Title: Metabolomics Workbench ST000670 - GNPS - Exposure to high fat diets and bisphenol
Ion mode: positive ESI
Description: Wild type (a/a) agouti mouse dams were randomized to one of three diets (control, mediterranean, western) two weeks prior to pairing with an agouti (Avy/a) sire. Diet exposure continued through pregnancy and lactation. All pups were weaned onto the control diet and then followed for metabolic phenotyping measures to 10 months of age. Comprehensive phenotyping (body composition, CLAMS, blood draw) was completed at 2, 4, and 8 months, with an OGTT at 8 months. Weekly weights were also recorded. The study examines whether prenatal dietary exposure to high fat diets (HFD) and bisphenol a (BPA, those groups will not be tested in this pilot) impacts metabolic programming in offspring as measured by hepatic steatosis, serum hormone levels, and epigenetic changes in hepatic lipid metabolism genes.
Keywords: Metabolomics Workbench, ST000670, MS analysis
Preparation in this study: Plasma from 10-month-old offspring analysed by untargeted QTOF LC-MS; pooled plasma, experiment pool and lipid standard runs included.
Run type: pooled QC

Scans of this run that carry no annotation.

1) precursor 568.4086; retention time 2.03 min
n;Product m/z;Height
1;184.0723;130
2;327.2880;30
3;473.2634;228
4;492.3438;53
5;510.3552;999
6;532.3371;150
7;532.3846;28
8;568.4065;89

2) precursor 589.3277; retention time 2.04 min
n;Product m/z;Height
1;59.0622;144
2;101.1084;6
3;119.0856;13
4;263.1281;22
5;307.1205;6
6;397.1964;11
7;397.2168;6
8;411.1760;16
9;510.3539;15
10;520.3394;11
11;531.2714;130
12;532.3271;7
13;576.3297;208
14;576.4144;142
15;589.3250;999

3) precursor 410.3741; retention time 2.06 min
n;Product m/z;Height
1;59.0629;665
2;87.0450;51
3;101.0606;31
4;115.0765;19
5;180.1119;19
6;309.1230;19
7;339.1964;20
8;352.3012;27
9;369.2100;172
10;375.2542;67
11;387.2165;63
12;393.2049;36
13;393.3011;59
14;410.3734;999

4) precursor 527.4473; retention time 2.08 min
n;Product m/z;Height
1;89.0599;178
2;133.0856;352
3;134.0886;102
4;177.1119;142
5;178.1145;69
6;184.0736;523
7;221.1378;35
8;239.1488;37
9;283.1735;40
10;327.2017;872
11;327.2892;50
12;328.2051;999
13;454.1236;50
14;471.1109;35
15;492.3470;174
16;510.1889;153
17;510.3560;679
18;510.4063;349

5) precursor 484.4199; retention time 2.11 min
n;Product m/z;Height
1;89.0601;70
2;133.0846;103
3;134.0886;42
4;147.1174;42
5;177.1109;39
6;223.0517;111
7;241.0648;42
8;244.9980;92
9;271.2066;47
10;279.1136;69
11;283.1748;133
12;284.1785;245
13;285.1807;301
14;321.0291;165
15;335.1810;68
16;377.0895;300
17;433.1544;999
18;467.3842;139

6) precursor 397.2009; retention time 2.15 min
n;Product m/z;Height
1;119.0852;484
2;133.0625;37
3;133.0854;69
4;135.0790;41
5;151.0957;34
6;177.1109;40
7;195.1224;937
8;197.1290;37
9;263.1271;76
10;314.2090;95
11;331.2212;34
12;332.2177;125
13;335.2945;173
14;352.3207;604
15;377.3260;999
16;394.2547;47
17;394.3542;495
18;397.2011;528

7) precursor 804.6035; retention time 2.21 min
n;Product m/z;Height
1;133.0855;28
2;177.1118;20
3;184.0726;92
4;184.0897;13
5;221.1385;17
6;525.2844;11
7;531.2715;11
8;546.3483;23
9;548.3430;18
10;589.3289;436
11;591.3601;105
12;617.1715;16
13;645.3452;15
14;662.3042;18
15;662.4359;358
16;786.5023;18
17;786.5269;25
18;804.5988;999

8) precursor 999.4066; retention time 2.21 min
n;Product m/z;Height
1;377.0914;69
2;433.1547;77
3;455.1367;66
4;487.2680;18
5;489.2171;215
6;489.2463;18
7;506.2440;67
8;511.1976;751
9;546.3542;69
10;589.3254;39
11;591.3592;25
12;662.4297;36
13;804.6010;186
14;865.2875;36
15;977.4297;20
16;994.4560;119
17;994.5717;21
18;999.4066;999

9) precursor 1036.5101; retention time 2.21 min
n;Product m/z;Height
1;119.0853;44
2;397.2020;70
3;411.1791;35
4;455.1367;39
5;489.2170;57
6;511.1978;428
7;531.2733;999
8;546.3493;88
9;547.2675;56
10;547.3552;98
11;548.2997;533
12;548.3549;74
13;804.6085;22
14;994.4510;24
15;999.4082;436
16;1036.5077;472

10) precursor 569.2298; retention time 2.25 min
n;Product m/z;Height
1;124.9997;65
2;184.0737;935
3;341.3057;21
4;506.3598;33
5;524.3678;114
6;569.2291;999

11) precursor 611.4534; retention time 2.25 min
n;Product m/z;Height
1;184.0734;59
2;313.2036;88
3;331.2151;76
4;524.3723;149
5;551.4324;161
6;569.2290;999
7;569.4247;38
8;611.4517;32

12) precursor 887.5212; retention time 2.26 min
n;Product m/z;Height
1;133.0864;21
2;177.1123;28
3;399.3076;390
4;459.2833;24
5;503.3058;191
6;672.5250;91
7;699.5280;27
8;716.4311;30
9;716.5493;999

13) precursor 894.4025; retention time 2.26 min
n;Product m/z;Height
1;399.3074;107
2;503.3071;15
3;521.1376;33
4;594.1658;51
5;638.1562;59
6;656.1690;729
7;716.5509;96
8;887.5413;20
9;894.3996;999

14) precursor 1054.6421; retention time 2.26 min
n;Product m/z;Height
1;184.0724;70
2;521.1392;44
3;524.3703;999
4;594.1678;54
5;626.1577;28
6;656.1678;689
7;894.3960;509
8;1054.6379;217

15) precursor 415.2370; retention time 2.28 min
n;Product m/z;Height
1;119.0846;136
2;151.0982;62
3;246.2301;115
4;263.2434;48
5;264.2391;230
6;295.1912;140
7;313.2051;789
8;331.2161;999
9;333.2966;98
10;338.2786;328
11;350.3196;49
12;355.2140;77
13;355.2578;43
14;356.2885;138
15;373.2252;366
16;373.2564;148
17;373.3147;79
18;415.2402;39

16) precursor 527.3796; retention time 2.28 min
n;Product m/z;Height
1;184.0730;292
2;185.0755;194
3;186.0778;242
4;187.0817;55
5;313.2038;302
6;327.2093;36
7;331.2157;350
8;338.2792;38
9;345.2280;40
10;350.3192;23
11;355.2498;49
12;373.2238;45
13;373.2570;32
14;415.2799;123
15;457.1462;69
16;509.3616;72
17;510.1960;63
18;527.3799;999

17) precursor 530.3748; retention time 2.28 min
n;Product m/z;Height
1;184.0729;62
2;185.0757;51
3;186.0775;51
4;274.2725;57
5;313.2108;38
6;327.2111;13
7;331.2155;32
8;341.3044;119
9;347.3115;36
10;373.2227;11
11;373.2656;13
12;471.3055;217
13;509.3664;38
14;510.1934;18
15;527.1668;27
16;527.3799;288
17;527.4280;30
18;530.3772;999

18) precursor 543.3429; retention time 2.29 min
n;Product m/z;Height
1;104.1083;67
2;240.1010;80
3;327.2909;60
4;341.3014;201
5;343.3146;38
6;391.3170;49
7;398.2054;87
8;471.2746;135
9;471.3013;128
10;471.3239;78
11;473.2682;502
12;473.3150;90
13;484.2544;91
14;527.3962;76
15;530.3812;690
16;532.2772;601
17;532.3359;999
18;532.3798;277

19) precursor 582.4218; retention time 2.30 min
n;Product m/z;Height
1;184.0728;265
2;487.2800;62
3;503.2531;63
4;506.3627;32
5;524.3714;999
6;546.3505;70
7;562.3276;342
8;582.4256;93

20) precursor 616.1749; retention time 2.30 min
n;Product m/z;Height
1;184.0732;53
2;498.1442;11
3;503.2513;7
4;506.3605;10
5;524.3694;198
6;557.1608;118
7;562.3271;27
8;582.4239;16
9;614.2039;6
10;616.1771;999

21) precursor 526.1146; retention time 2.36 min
n;Product m/z;Height
1;86.0971;36
2;104.1077;213
3;105.1111;71
4;124.9991;55
5;184.0732;999
6;185.0762;377
7;186.0773;231
8;343.3122;35
9;428.3718;61
10;507.3621;83
11;508.3662;465

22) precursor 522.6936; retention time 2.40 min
n;Product m/z;Height
1;104.1082;62
2;125.0000;25
3;163.0149;28
4;184.0730;557
5;377.0895;52
6;447.2831;70
7;489.2154;33
8;504.3415;97
9;506.3600;999
10;520.6972;26

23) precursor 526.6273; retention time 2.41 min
n;Product m/z;Height
1;86.0973;36
2;104.1079;209
3;105.1109;77
4;124.9998;62
5;184.0736;999
6;185.0765;379
7;186.0777;256
8;341.3044;25
9;343.3116;45
10;449.2934;25
11;506.3582;36
12;508.3670;554
13;524.6966;57

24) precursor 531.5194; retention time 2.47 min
n;Product m/z;Height
1;104.1071;44
2;119.0855;378
3;133.0648;92
4;179.0289;37
5;235.1483;30
6;263.1268;65
7;307.1187;32
8;342.3097;68
9;348.3174;22
10;397.2032;62
11;411.1796;40
12;427.2751;23
13;428.2820;110
14;471.3061;133
15;472.3092;999

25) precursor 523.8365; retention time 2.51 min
n;Product m/z;Height
1;86.0977;40
2;104.1080;216
3;124.9999;61
4;184.0736;999
5;258.1103;34
6;341.3055;75
7;447.2870;29
8;506.3616;542

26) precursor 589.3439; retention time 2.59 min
n;Product m/z;Height
1;59.0628;178
2;203.1427;32
3;219.1743;999
4;583.2488;22
5;583.3828;365

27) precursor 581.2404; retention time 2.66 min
n;Product m/z;Height
1;119.0836;9
2;147.1163;11
3;239.0452;9
4;263.1261;16
5;295.1053;8
6;307.1186;6
7;337.0225;59
8;337.0481;6
9;393.0862;44
10;397.2011;16
11;411.1740;10
12;469.1136;36
13;525.1796;143
14;531.2735;233
15;576.3323;66
16;576.3990;14
17;581.2422;999

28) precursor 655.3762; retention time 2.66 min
n;Product m/z;Height
1;337.0234;43
2;338.0270;22
3;393.0859;47
4;394.0894;38
5;470.1205;32
6;525.1793;90
7;526.1822;160
8;581.2411;231
9;582.2433;523
10;636.2645;31
11;637.3037;165
12;638.3055;999
13;639.3616;80
14;639.7481;26
15;639.7850;27
16;639.9558;79
17;640.1526;47
18;640.3422;42

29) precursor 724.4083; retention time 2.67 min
n;Product m/z;Height
1;88.0762;8
2;88.1132;236
3;581.2405;9
4;637.3047;19
5;638.3047;6
6;659.2870;11
7;684.3728;6
8;695.3566;185
9;722.0818;6
10;724.4098;999

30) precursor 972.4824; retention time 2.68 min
n;Product m/z;Height
1;581.2422;161
2;582.2468;29
3;637.3033;999
4;638.3114;283
5;654.3311;378
6;655.3373;85
7;972.4839;244
